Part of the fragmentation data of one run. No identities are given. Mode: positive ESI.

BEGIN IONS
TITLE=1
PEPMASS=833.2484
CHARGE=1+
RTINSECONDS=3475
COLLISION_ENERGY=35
271.059 86
272.114 6
273.129 3
313.189 3
433.138 7
501.115 2
519.077 100
520.150 7
521.127 8
568.989 3
587.346 7
748.941 2
817.057 5
END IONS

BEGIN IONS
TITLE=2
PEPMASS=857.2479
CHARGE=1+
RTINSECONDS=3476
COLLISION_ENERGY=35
271.056 80
272.185 41
313.165 3
314.217 4
321.129 4
322.238 3
367.173 3
434.114 6
519.099 34
520.208 44
556.215 6
570.109 3
574.335 3
591.247 7
592.182 9
610.173 7
772.109 4
804.182 14
814.291 9
822.072 24
839.574 12
840.269 100
END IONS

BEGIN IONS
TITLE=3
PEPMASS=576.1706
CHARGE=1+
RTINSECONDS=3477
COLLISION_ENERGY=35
164.998 3
255.161 7
291.001 2
394.449 16
395.162 100
541.147 2
557.356 8
558.287 13
566.706 3
END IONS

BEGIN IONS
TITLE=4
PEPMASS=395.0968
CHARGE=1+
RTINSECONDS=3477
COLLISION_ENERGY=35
118.949 4
127.017 3
146.963 100
164.983 4
231.099 4
291.127 11
377.239 14
END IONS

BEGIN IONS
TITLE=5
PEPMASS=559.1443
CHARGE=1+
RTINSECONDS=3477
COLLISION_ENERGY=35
186.893 12
237.045 12
295.197 14
311.302 13
315.229 36
340.977 22
347.156 11
357.032 24
389.077 15
395.085 52
426.520 14
469.464 20
476.889 26
513.545 16
515.228 13
523.180 21
527.319 12
531.995 13
540.587 47
541.318 100
543.972 17
549.912 11
END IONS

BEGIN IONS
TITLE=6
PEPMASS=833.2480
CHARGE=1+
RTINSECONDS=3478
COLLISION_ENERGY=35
271.125 92
272.124 4
313.168 3
433.079 7
475.143 3
501.155 2
519.133 100
520.172 6
521.204 6
569.182 2
587.110 11
817.305 3
END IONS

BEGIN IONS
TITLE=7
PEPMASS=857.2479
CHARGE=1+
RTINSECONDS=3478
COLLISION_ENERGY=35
271.086 84
272.132 37
313.058 4
321.033 3
367.058 3
394.144 4
433.049 5
434.264 4
476.081 3
519.053 38
520.208 54
562.196 3
574.092 6
591.117 5
592.270 15
610.238 7
772.194 4
796.374 3
804.266 5
814.128 11
822.308 16
840.149 100
END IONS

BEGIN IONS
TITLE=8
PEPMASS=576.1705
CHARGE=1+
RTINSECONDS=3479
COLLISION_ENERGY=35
255.137 4
359.202 4
395.047 100
557.201 5
558.258 14
END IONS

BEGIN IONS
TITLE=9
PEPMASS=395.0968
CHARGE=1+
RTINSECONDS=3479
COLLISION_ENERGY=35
119.026 4
127.011 2
146.963 100
165.005 4
231.103 4
291.060 12
377.227 13
END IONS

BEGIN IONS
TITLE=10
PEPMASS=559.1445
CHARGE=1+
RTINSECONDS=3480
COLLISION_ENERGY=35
224.109 16
273.046 10
305.153 15
346.190 21
353.024 21
359.080 15
363.067 12
378.348 11
394.801 25
396.865 18
417.069 15
460.397 23
463.184 11
477.268 19
482.375 16
503.220 18
513.019 21
513.888 16
523.311 28
524.258 10
540.461 100
541.381 83
END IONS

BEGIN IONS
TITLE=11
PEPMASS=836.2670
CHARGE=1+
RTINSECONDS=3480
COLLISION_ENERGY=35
271.059 97
272.095 60
433.156 9
434.184 8
475.270 2
476.292 5
502.142 3
519.100 74
520.144 100
520.950 2
588.315 6
750.162 4
818.229 7
END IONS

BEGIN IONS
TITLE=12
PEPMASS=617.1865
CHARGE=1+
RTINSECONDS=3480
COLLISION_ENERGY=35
287.095 6
381.451 6
405.297 6
452.426 9
455.003 8
483.198 7
484.719 5
503.236 6
523.529 6
529.318 5
539.445 5
555.210 7
564.060 7
570.953 9
572.689 16
573.360 28
578.982 6
580.315 5
581.217 10
589.195 8
599.123 100
600.254 10
END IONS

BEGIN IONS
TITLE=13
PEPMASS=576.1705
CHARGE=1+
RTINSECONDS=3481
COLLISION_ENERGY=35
164.992 5
255.130 4
359.088 4
394.964 100
541.152 3
557.186 5
558.274 13
558.975 2
END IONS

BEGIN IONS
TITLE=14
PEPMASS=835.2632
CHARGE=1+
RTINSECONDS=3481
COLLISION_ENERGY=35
271.066 93
272.062 66
313.106 3
314.283 2
433.051 11
434.129 7
475.146 3
476.166 4
502.106 2
519.118 74
520.113 100
587.098 6
588.242 8
750.226 4
818.111 7
END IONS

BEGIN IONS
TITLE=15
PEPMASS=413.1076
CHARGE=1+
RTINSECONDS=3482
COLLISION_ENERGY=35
156.984 7
241.165 11
276.109 11
283.017 10
285.156 8
296.367 7
297.315 12
301.239 16
317.144 8
326.109 7
329.344 6
352.772 13
357.347 8
366.910 20
368.956 23
371.244 22
382.729 6
385.273 9
394.657 58
395.425 100
397.083 7
403.918 20
END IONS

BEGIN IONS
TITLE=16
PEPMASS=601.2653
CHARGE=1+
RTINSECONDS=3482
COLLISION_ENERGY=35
404.178 3
436.233 4
448.177 16
511.388 5
538.144 2
539.312 25
540.287 12
555.220 5
557.288 5
565.243 22
566.345 11
573.155 3
583.205 100
END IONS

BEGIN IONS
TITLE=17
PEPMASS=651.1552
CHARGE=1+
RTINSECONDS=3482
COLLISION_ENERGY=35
271.046 100
272.063 75
433.084 3
434.117 6
476.198 3
519.086 30
520.097 77
565.155 3
566.204 7
END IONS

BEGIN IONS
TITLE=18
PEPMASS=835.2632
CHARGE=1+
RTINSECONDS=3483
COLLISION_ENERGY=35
271.077 89
272.164 46
313.147 2
433.051 8
434.128 6
475.196 5
476.321 3
502.302 2
519.130 67
520.159 100
587.279 3
588.316 10
749.802 3
818.141 6
END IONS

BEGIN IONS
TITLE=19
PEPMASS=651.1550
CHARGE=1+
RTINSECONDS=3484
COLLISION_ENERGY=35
271.069 100
272.088 70
433.211 4
434.164 4
476.213 3
502.223 2
519.050 34
520.118 71
565.426 3
566.215 6
END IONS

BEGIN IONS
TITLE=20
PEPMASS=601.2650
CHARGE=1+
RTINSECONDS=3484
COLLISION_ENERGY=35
227.204 3
404.333 3
436.252 3
448.252 18
511.364 5
539.355 23
540.426 8
555.315 6
557.214 5
565.279 22
566.272 11
573.138 4
583.201 100
END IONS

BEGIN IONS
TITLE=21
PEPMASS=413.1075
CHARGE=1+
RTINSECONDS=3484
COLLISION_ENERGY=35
132.976 5
145.022 8
146.901 4
174.969 6
202.109 6
283.201 9
293.702 9
301.264 16
309.739 6
311.327 18
327.157 10
338.408 5
339.403 7
340.792 6
341.400 5
353.316 7
355.217 4
369.412 11
376.457 11
385.284 8
394.394 47
395.311 100
END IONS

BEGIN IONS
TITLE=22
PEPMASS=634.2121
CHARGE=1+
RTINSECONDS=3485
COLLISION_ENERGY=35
250.168 7
251.162 9
270.987 16
291.088 4
301.153 5
308.211 5
375.299 5
422.422 6
435.126 5
452.749 37
487.308 5
491.270 5
499.043 9
567.810 5
590.320 13
594.459 6
601.259 4
602.245 18
606.394 9
615.070 8
616.315 100
617.719 5
END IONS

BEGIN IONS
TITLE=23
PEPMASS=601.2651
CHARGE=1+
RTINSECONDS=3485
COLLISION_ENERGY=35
404.232 3
430.209 2
436.335 3
448.147 16
511.236 6
539.290 24
540.261 8
555.265 4
557.183 5
565.256 20
566.253 11
573.219 2
583.211 100
END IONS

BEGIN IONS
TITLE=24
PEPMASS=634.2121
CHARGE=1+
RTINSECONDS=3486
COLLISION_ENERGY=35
268.239 6
271.279 5
311.180 6
315.212 6
327.152 5
380.464 7
440.288 11
453.227 12
461.785 6
469.519 5
490.308 5
499.197 9
505.152 5
509.220 14
552.423 9
572.984 7
598.121 29
614.648 11
615.590 32
616.304 100
617.214 20
625.993 6
END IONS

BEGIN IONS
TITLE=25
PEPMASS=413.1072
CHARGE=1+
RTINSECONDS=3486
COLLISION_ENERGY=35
145.062 4
199.810 6
204.975 4
209.064 4
268.253 4
273.332 8
311.228 4
327.340 5
338.371 7
347.247 5
352.661 8
353.792 8
354.413 5
355.110 7
359.120 4
368.774 7
371.347 31
384.412 12
385.377 4
394.254 36
395.243 100
396.843 7
END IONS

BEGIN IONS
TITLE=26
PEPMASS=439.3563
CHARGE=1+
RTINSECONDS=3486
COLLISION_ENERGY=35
135.127 4
146.980 4
161.103 5
189.215 6
191.160 100
201.218 6
203.219 40
205.241 9
215.239 3
217.126 19
231.133 4
245.204 5
247.141 7
249.137 13
261.269 3
271.280 4
275.001 3
287.261 3
301.231 3
351.372 4
393.372 38
421.287 12
END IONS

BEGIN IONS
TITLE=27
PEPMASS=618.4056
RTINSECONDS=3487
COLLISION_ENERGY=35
177.145 13
190.956 10
217.017 8
219.121 8
239.029 6
265.110 6
323.068 5
353.316 5
405.435 5
411.052 12
518.039 8
546.333 5
556.367 10
558.397 16
570.114 5
574.715 11
585.443 7
586.098 6
586.955 8
588.086 4
600.200 100
601.220 42
END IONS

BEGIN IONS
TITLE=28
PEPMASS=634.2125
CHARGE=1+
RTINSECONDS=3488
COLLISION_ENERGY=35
271.132 5
291.077 5
301.193 9
368.303 5
391.249 5
445.441 5
452.093 7
453.013 18
471.670 7
509.236 6
515.897 5
521.646 8
542.451 7
553.332 8
572.370 12
590.268 17
598.408 12
602.338 8
615.604 7
616.214 100
616.827 13
617.705 6
END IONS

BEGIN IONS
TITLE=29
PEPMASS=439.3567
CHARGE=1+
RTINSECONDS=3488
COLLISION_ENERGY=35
135.005 4
160.972 4
175.111 4
177.150 5
189.101 7
191.190 100
201.230 9
203.204 31
205.194 9
217.239 12
231.194 9
245.283 7
247.084 5
249.066 17
261.281 4
273.264 4
301.117 3
315.251 3
383.236 3
393.386 30
403.440 3
421.265 16
END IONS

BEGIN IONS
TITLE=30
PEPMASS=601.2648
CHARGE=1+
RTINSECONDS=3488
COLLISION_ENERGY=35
405.349 2
437.233 3
448.182 4
449.329 12
512.262 5
539.349 3
540.321 22
541.388 9
556.297 7
558.286 5
566.246 24
567.346 9
574.287 2
584.217 100
END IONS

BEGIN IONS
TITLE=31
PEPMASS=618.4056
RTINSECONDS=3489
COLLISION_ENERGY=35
177.101 6
216.926 12
253.313 5
272.225 5
309.028 6
404.831 5
411.049 6
432.106 6
435.110 8
440.335 5
455.440 5
467.691 6
481.328 6
543.253 7
556.446 15
574.197 15
582.274 19
585.392 7
586.209 5
596.100 5
600.284 100
601.196 46
END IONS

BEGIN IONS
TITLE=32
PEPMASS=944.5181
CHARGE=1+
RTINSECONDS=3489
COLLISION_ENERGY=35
414.293 61
433.203 25
475.044 29
476.015 28
506.415 28
519.167 100
520.222 74
562.338 23
607.742 22
675.546 48
677.310 49
696.397 82
737.587 62
758.318 32
764.253 35
782.557 88
840.277 23
872.572 29
878.751 76
900.203 33
912.466 70
926.293 38
END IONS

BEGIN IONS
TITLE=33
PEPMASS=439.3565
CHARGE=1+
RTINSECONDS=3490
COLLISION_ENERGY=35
135.108 4
147.153 4
161.078 2
176.980 3
189.093 7
191.174 100
201.083 7
203.126 35
205.160 7
215.201 3
217.215 10
229.268 2
231.172 7
235.239 3
245.243 5
246.991 4
249.093 10
260.994 3
287.183 5
315.360 3
393.338 31
421.284 14
END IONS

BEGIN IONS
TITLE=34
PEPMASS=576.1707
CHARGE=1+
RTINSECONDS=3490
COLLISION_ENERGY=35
175.204 6
241.999 6
255.280 8
306.868 8
353.280 8
384.962 5
395.208 92
396.149 100
406.652 9
421.164 5
435.438 8
444.209 11
495.956 9
512.164 6
516.838 10
542.106 7
549.356 6
555.451 8
558.217 24
559.326 64
560.313 8
568.342 8
END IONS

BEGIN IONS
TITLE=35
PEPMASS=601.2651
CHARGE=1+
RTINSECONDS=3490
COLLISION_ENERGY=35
405.098 2
448.211 4
449.197 13
512.364 3
539.156 2
540.343 22
541.359 7
556.271 5
558.360 5
566.296 25
567.238 10
574.147 2
584.224 100
END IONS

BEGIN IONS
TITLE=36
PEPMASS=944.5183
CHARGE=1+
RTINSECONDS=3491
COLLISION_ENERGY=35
270.971 24
272.022 22
314.353 13
350.383 18
513.249 23
519.125 48
519.938 100
546.531 22
598.379 45
647.863 12
657.406 11
668.525 12
692.543 13
709.210 14
764.167 18
782.466 79
806.956 35
864.248 25
872.611 16
900.544 50
915.856 61
926.215 40
END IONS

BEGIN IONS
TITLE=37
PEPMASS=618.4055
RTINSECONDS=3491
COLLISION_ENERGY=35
172.924 5
177.107 8
204.973 7
216.865 6
335.138 5
397.170 5
431.104 8
478.363 5
483.990 4
489.290 5
526.280 8
527.300 6
544.958 7
556.488 9
574.243 29
582.162 5
583.206 8
586.160 7
595.793 8
600.440 100
601.268 49
604.377 8
END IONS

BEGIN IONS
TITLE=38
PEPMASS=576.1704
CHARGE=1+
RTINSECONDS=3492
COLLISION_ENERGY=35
207.111 4
245.198 4
251.208 6
395.091 54
396.216 100
399.275 5
407.326 5
412.469 7
443.878 4
453.657 4
487.403 9
495.484 10
515.081 6
519.218 4
522.978 3
530.655 12
532.370 12
533.080 7
540.823 5
558.442 20
559.370 51
567.049 6
END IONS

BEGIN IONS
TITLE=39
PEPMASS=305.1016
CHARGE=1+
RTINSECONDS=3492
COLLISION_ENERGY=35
202.976 100
END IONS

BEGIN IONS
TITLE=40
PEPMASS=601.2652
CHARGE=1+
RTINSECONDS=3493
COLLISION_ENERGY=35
405.235 2
437.006 3
448.179 5
449.184 14
512.305 4
540.292 20
541.318 7
556.232 5
558.357 6
566.257 22
567.367 9
574.140 3
584.198 100
END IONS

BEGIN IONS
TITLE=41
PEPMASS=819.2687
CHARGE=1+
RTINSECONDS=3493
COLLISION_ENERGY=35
271.050 15
283.006 5
519.260 19
679.464 2
783.114 3
787.559 5
794.391 2
800.684 17
801.358 100
802.261 2
END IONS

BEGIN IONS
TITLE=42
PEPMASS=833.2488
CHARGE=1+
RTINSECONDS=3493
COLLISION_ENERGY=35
271.126 81
301.129 6
302.110 2
313.126 3
317.136 5
337.194 3
349.132 2
355.135 3
433.128 5
517.180 8
519.123 100
520.285 3
521.224 4
567.199 3
585.192 17
615.027 3
657.362 5
814.858 3
END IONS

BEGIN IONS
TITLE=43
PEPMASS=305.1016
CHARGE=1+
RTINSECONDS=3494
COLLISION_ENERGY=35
203.053 100
END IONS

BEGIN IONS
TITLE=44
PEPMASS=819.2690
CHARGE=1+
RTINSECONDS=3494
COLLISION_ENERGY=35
271.059 10
519.173 13
670.968 3
687.113 2
757.398 3
801.216 100
END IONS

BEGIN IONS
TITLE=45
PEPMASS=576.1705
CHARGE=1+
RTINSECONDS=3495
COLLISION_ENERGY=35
213.906 6
271.304 8
273.220 5
293.048 7
299.311 4
329.146 5
351.145 12
359.167 12
375.915 6
386.367 5
395.117 78
396.169 100
408.385 6
496.468 8
506.821 11
516.350 10
536.332 5
541.278 11
542.134 6
558.368 40
559.435 72
560.058 6
END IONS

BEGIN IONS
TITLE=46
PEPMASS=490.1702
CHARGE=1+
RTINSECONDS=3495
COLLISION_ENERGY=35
147.039 6
271.072 14
296.270 16
353.203 10
356.005 6
377.218 7
384.348 16
386.807 29
395.455 8
397.382 11
403.809 7
415.133 7
426.893 10
430.298 16
444.792 58
448.492 18
455.220 15
462.379 16
472.394 49
473.284 100
479.545 12
480.896 48
END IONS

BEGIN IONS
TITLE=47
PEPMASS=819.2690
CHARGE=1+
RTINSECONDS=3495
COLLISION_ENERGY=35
271.058 12
272.218 3
370.326 4
519.228 9
554.393 2
561.221 2
571.589 2
588.311 3
643.800 5
673.486 3
688.236 3
770.290 3
776.416 3
784.115 2
786.622 4
787.960 5
801.520 7
802.277 100
END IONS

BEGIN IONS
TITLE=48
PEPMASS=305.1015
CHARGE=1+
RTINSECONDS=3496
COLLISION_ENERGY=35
203.055 100
END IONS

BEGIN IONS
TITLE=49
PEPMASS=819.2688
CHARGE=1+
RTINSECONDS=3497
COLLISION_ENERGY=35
271.038 13
432.981 2
519.172 13
571.247 3
775.229 3
783.361 3
787.314 2
801.167 100
END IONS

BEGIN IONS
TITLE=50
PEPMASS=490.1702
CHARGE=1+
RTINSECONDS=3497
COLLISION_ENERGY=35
189.230 10
203.854 15
233.279 12
269.145 6
301.046 8
332.221 8
352.307 28
358.673 10
369.360 10
388.120 13
401.200 6
406.961 12
409.383 24
429.380 9
431.437 23
441.273 7
443.449 7
444.432 12
456.559 7
458.425 16
462.047 10
473.001 100
END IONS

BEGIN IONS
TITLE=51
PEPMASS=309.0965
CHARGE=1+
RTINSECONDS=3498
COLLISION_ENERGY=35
118.989 3
120.990 3
127.017 4
146.965 100
165.076 9
185.053 4
199.132 4
203.148 16
204.836 6
213.014 34
215.103 4
216.980 4
229.097 3
245.050 4
251.083 7
255.057 4
263.121 9
266.908 5
268.003 4
273.162 6
285.991 3
291.038 62
END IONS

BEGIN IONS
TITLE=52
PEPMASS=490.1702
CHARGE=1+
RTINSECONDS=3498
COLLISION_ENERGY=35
147.124 14
269.176 11
271.017 17
299.078 18
303.376 14
306.163 14
335.901 12
340.386 16
358.283 11
365.319 17
402.106 28
420.370 14
442.121 11
446.131 32
454.453 18
460.264 20
461.929 10
471.286 18
472.277 88
473.233 100
481.261 23
484.275 11
END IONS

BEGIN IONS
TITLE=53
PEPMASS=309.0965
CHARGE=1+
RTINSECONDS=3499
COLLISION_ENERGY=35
116.954 2
119.158 3
127.055 2
147.007 100
165.018 7
175.031 4
185.064 2
193.124 3
203.081 11
205.069 6
206.053 4
207.087 3
213.096 32
217.128 4
233.025 3
245.118 3
251.253 3
263.082 5
273.259 5
281.137 4
290.321 6
291.168 45
END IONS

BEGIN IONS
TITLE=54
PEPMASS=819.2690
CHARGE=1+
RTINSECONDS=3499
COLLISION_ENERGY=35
271.187 8
272.132 7
283.282 2
503.548 3
519.220 9
563.434 2
591.416 3
626.374 3
758.036 2
784.261 4
787.153 4
788.408 7
801.645 7
802.326 100
END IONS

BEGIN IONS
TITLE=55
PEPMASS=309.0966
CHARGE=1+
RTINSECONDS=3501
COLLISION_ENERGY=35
119.077 2
126.954 2
147.010 100
165.123 5
198.978 3
203.023 12
204.955 2
206.104 3
206.983 2
212.967 23
217.035 4
237.072 2
249.279 3
251.026 2
263.186 3
273.158 8
281.198 3
291.028 44
300.182 5
END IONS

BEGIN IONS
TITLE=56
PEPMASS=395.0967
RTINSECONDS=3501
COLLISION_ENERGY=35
118.950 5
126.978 3
147.052 100
165.045 4
231.129 8
291.118 11
377.120 17
END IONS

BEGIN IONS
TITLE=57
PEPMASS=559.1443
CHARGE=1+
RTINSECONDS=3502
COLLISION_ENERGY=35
257.124 12
274.883 13
288.294 18
302.361 16
361.748 19
390.191 22
395.345 18
411.320 13
414.098 21
452.380 18
471.691 13
477.266 54
491.816 16
497.506 11
511.504 11
513.886 27
514.769 17
522.564 12
523.304 21
526.991 16
540.573 41
541.382 100
END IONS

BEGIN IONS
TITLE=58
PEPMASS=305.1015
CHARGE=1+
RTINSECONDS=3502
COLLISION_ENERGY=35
203.094 100
204.006 92
END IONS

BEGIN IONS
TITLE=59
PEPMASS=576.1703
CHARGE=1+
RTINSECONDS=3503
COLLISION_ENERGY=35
255.142 3
359.145 3
395.040 100
541.297 3
557.408 7
558.251 12
END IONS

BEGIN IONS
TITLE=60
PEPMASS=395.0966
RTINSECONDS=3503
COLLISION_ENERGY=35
119.002 5
126.957 3
147.043 100
165.036 4
213.016 2
231.085 8
291.146 13
377.142 19
END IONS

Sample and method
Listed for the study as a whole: Petroselinum crispum, blank sample
MS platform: LTQ-FT (Thermo Fisher Scientific)
Sample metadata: organism: Petroselinum crispum; cultivar: Paramount; tissue: shoot
Data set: LC-MS analysis of parsley
